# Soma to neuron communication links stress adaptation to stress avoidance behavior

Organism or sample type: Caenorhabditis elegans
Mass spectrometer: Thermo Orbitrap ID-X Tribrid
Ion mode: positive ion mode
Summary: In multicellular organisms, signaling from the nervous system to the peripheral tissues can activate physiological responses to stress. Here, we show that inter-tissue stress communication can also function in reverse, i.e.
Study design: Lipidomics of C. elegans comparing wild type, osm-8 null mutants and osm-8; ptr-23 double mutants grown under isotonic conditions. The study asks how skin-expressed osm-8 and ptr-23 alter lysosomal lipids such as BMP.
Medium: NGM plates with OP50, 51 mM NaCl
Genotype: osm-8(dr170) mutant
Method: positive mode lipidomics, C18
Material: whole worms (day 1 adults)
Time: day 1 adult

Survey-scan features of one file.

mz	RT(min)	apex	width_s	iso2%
1460.1418	15.76	9.1e5	6	-
494.4931	15.76	4.1e5	8	-
817.6793	15.76	3.1e5	6	-
466.3009	15.76	1.8e5	37	-
460.2693	15.76	1.3e5	35	-
831.6950	15.76	1.2e5	6	-
422.2385	15.76	1.2e5	72	-
516.3165	15.76	9.9e4	145	-
472.3631	15.76	9.6e4	38	-
444.3317	15.76	9.4e4	128	-
1476.1368	15.78	8.2e5	6	42
596.5613	15.78	4.1e5	9	-
808.5848	15.78	3.1e5	8	-
720.5538	15.78	2.7e5	6	-
761.6527	15.78	2.2e5	9	-
369.1884	15.78	9.7e4	205	-
742.5745	15.81	7.2e5	9	-
768.5510	15.81	4.7e5	11	-
1492.1313	15.81	3.4e5	6	-
578.5506	15.81	2.2e5	6	-
791.6268	15.81	1.6e5	15	-
1446.1264	15.81	1.5e5	6	-
833.6743	15.81	1.2e5	9	-
465.2893	15.81	1.0e5	151	-
738.5404	15.83	2.3e5	8	-
686.5928	15.83	2.1e5	8	-
1463.1234	15.83	2.1e5	6	-
663.5170	15.83	1.6e5	9	-
623.5242	15.83	1.4e5	8	-
536.3064	15.83	1.2e5	163	-
488.2853	15.83	9.6e4	196	-
658.5616	15.86	3.2e5	11	-
641.5351	15.86	1.2e5	6	-
776.5560	15.88	2.1e5	6	-
844.6895	15.88	1.5e5	6	-
791.6636	15.91	2.5e5	9	-
901.7371	15.91	1.3e5	6	-
649.5598	15.91	1.0e5	11	-
628.5873	15.94	7.6e5	8	-
760.6210	15.94	3.1e5	9	-
